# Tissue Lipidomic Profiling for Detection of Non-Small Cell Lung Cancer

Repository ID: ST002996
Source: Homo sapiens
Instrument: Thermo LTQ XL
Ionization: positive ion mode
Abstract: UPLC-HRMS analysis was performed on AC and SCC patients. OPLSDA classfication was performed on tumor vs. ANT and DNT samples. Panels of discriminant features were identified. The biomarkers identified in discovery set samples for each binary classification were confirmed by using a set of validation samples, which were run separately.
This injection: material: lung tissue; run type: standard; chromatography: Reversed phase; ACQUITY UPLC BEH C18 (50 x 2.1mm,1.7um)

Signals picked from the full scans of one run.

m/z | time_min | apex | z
507.2720 | 3.25 | 1.7e5 | -
592.8740 | 3.25 | 1.4e5 | -
161.0822 | 3.25 | 1.2e5 | -
222.0197 | 3.25 | 1.0e5 | -
256.2998 | 3.25 | 1.0e5 | -
470.4398 | 3.25 | 9.7e4 | -
684.2031 | 3.27 | 1.3e5 | -
150.0663 | 3.27 | 9.8e4 | -
454.3735 | 3.27 | 9.7e4 | -
156.1384 | 3.27 | 8.9e4 | -
526.8350 | 3.27 | 7.6e4 | -
175.0977 | 3.27 | 7.1e4 | -
581.5616 | 3.29 | 1.8e5 | -
570.4578 | 3.29 | 1.3e5 | -
144.0656 | 3.29 | 1.2e5 | -
284.2278 | 3.29 | 1.1e5 | -
396.2592 | 3.29 | 1.1e5 | -
394.3528 | 3.29 | 1.0e5 | -
352.2461 | 3.29 | 1.0e5 | -
614.4843 | 3.29 | 9.3e4 | -
230.1751 | 3.29 | 8.6e4 | -
1103.6345 | 3.29 | 8.3e4 | -
387.3572 | 3.31 | 9.3e4 | -
828.6194 | 3.31 | 9.3e4 | -
453.3689 | 3.31 | 9.0e4 | -
412.4147 | 3.31 | 8.3e4 | -
406.3572 | 3.33 | 1.6e5 | -
431.3844 | 3.33 | 1.3e5 | -
486.2936 | 3.33 | 1.2e5 | -
433.0894 | 3.33 | 1.1e5 | -
364.3420 | 3.33 | 8.6e4 | -
267.0952 | 3.33 | 7.9e4 | -
130.0653 | 3.33 | 6.9e4 | -
429.3408 | 3.35 | 1.2e5 | -
146.0924 | 3.35 | 1.1e5 | -
236.1676 | 3.35 | 1.1e5 | -
471.4161 | 3.35 | 1.0e5 | -
127.0391 | 3.35 | 9.5e4 | -
313.2143 | 3.35 | 9.3e4 | -
186.1489 | 3.35 | 8.8e4 | -
